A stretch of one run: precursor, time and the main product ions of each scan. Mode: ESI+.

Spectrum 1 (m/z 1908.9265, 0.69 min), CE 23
strong (>30%): 202.089 664.487 391.878 566.641 184.915 802.756 852.067 521.019 183.012 490.988

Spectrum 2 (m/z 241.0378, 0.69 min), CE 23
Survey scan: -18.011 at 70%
strong (>30%): 89.094 164.173 103.922 163.818 223.209 88.098

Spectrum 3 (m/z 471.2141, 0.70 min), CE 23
strong (>30%): 471.215
medium (5-30%): 74.086 165.814 397.185 70.079 168.060 146.856

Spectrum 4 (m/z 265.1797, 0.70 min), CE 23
strong (>30%): 265.180
medium (5-30%): 163.911 140.881 184.196 197.980 76.035 81.029 90.991 93.067

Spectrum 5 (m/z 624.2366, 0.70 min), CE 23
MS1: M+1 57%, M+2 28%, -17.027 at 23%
strong (>30%): 369.121 295.103 420.511 132.830 101.085 487.293 447.703 65.994

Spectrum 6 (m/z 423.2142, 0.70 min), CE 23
strong (>30%): 423.214
medium (5-30%): 156.176 271.070 92.980 108.131

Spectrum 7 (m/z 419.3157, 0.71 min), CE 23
strong (>30%): 67.558 97.181 191.609 366.000 77.750 54.450 121.160 56.838 177.426 103.624 104.211

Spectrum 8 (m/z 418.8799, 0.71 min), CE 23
strong (>30%): 235.712 54.787 61.633 103.380 371.483 133.191 53.730 55.770 68.746 369.105 69.584

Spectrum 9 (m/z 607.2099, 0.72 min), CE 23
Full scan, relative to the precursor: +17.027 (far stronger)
strong (>30%): 202.089 310.215 375.133 186.017 148.960

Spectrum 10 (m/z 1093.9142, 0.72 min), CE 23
strong (>30%): 202.089 965.273 864.371 244.891 1084.102

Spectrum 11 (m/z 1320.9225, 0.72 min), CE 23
strong (>30%): 202.089 330.196 390.802 398.175 452.260 328.034 182.018

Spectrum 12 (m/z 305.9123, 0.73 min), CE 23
strong (>30%): 202.066 148.815 289.840 110.145 64.012 186.138

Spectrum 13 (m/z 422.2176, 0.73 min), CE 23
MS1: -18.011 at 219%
strong (>30%): 228.933 212.033 209.215 418.766 381.942 98.972 69.900 55.041 67.092

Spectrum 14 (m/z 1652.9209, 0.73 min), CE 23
strong (>30%): 202.089 399.403 194.570 232.718 208.153 1611.906 525.748 533.193 436.072 247.760

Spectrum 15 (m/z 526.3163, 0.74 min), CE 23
strong (>30%): 408.908 247.097 324.865 160.138 260.710

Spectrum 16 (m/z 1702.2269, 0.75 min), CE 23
strong (>30%): 1541.080 228.050 833.171 777.340 323.128 176.097 241.942 261.677

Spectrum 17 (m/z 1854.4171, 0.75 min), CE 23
strong (>30%): 1227.902 1840.913 266.903 1427.266 300.235 248.354 1608.332 418.649 161.262 167.580 158.821

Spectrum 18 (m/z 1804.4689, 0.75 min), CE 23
strong (>30%): 322.988 618.520 1424.572 452.401 785.150

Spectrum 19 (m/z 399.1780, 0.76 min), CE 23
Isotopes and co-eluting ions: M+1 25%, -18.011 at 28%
strong (>30%): 399.178
medium (5-30%): 202.066
weak (<5%): 306.046 113.130 274.974 324.874

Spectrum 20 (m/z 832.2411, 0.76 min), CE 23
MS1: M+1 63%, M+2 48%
strong (>30%): 355.070
medium (5-30%): 299.062 429.090 281.052 415.037 221.085 503.106 239.096 338.355 424.378 540.307 196.099

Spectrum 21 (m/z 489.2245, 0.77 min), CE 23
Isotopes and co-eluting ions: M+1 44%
strong (>30%): 489.224
medium (5-30%): 270.188 322.867 151.146

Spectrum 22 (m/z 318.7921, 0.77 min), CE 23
strong (>30%): 202.089 84.066 246.088 259.140 61.900 72.103

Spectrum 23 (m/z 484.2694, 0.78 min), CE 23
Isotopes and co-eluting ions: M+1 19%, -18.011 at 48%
strong (>30%): 484.275 92.682 363.225 97.678 68.628 71.784 60.749 74.513 396.617 297.251 152.259 222.294 88.244 80.650

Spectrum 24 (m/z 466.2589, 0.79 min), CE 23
strong (>30%): 202.066 415.606 79.024 73.758 72.602 92.162 229.641 156.730 367.485 58.751 441.464 67.495

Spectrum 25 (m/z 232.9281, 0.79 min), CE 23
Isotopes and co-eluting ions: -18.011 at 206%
strong (>30%): 162.203 154.806

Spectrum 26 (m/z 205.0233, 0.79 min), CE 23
strong (>30%): 205.023
medium (5-30%): 88.978 94.889 61.057 158.171 162.911 46.030

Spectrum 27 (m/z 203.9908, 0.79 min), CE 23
strong (>30%): 203.990
medium (5-30%): 82.925 162.050 98.004

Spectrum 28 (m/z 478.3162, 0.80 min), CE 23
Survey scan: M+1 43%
strong (>30%): 202.066 452.989 342.126 60.041

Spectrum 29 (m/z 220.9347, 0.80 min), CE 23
strong (>30%): 90.977 202.089 202.066
medium (5-30%): 192.936

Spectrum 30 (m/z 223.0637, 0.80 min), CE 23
strong (>30%): 223.064
medium (5-30%): 50.161 77.582 57.208 52.527 92.381 67.563

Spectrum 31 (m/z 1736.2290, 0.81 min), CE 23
strong (>30%): 202.089 707.699 172.379 435.485 239.315 251.796 578.938 167.570 500.235 401.368

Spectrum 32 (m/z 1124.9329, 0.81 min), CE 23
strong (>30%): 425.577 976.245 326.580

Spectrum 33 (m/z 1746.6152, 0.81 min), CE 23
strong (>30%): 704.826 1012.801 327.531 660.803 845.108 337.736

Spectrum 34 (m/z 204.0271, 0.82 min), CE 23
strong (>30%): 204.027
medium (5-30%): 50.915 59.891

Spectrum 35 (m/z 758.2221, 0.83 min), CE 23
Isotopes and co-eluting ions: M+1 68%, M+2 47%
strong (>30%): 299.062 503.107 429.088 355.069 359.028 415.036
medium (5-30%): 281.052 239.095 221.085 341.018 167.055 295.103 225.043 202.089 149.045 300.061
weak (<5%): 83.079 355.686 222.944 269.966 221.933 155.113

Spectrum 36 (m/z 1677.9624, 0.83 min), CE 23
strong (>30%): 202.089 1365.793 904.883 1125.123 246.305 343.263 937.145 1495.275 204.376 472.890 340.031 302.017

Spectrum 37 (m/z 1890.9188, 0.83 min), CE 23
strong (>30%): 1838.741 230.033 723.475 251.887 428.061 239.240 1486.877 500.329 333.363 360.747 567.674 871.507 217.110 429.258 157.639 383.642 481.298 163.894

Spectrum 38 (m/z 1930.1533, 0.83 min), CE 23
strong (>30%): 1685.951 162.371 1563.996 179.557 927.749 232.327 926.274 186.267 387.561 154.769 322.849 287.848

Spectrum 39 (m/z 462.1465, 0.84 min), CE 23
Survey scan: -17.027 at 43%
strong (>30%): 202.089 202.066 449.182 117.122 247.293 123.061 330.888

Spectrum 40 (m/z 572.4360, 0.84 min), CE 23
strong (>30%): 301.848 565.996 373.234 370.980 498.171 77.056 207.236

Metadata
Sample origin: Homo sapiens
Mass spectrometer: Thermo Orbitrap Exploris 240
Preparation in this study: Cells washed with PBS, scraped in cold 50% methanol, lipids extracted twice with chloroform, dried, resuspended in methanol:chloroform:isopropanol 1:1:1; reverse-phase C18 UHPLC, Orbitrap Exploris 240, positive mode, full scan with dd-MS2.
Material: cultured fibroblast cells
Time: 24 hours post infection
Strain: HFF-hTERT fibroblasts
Treatment: mock infection
Run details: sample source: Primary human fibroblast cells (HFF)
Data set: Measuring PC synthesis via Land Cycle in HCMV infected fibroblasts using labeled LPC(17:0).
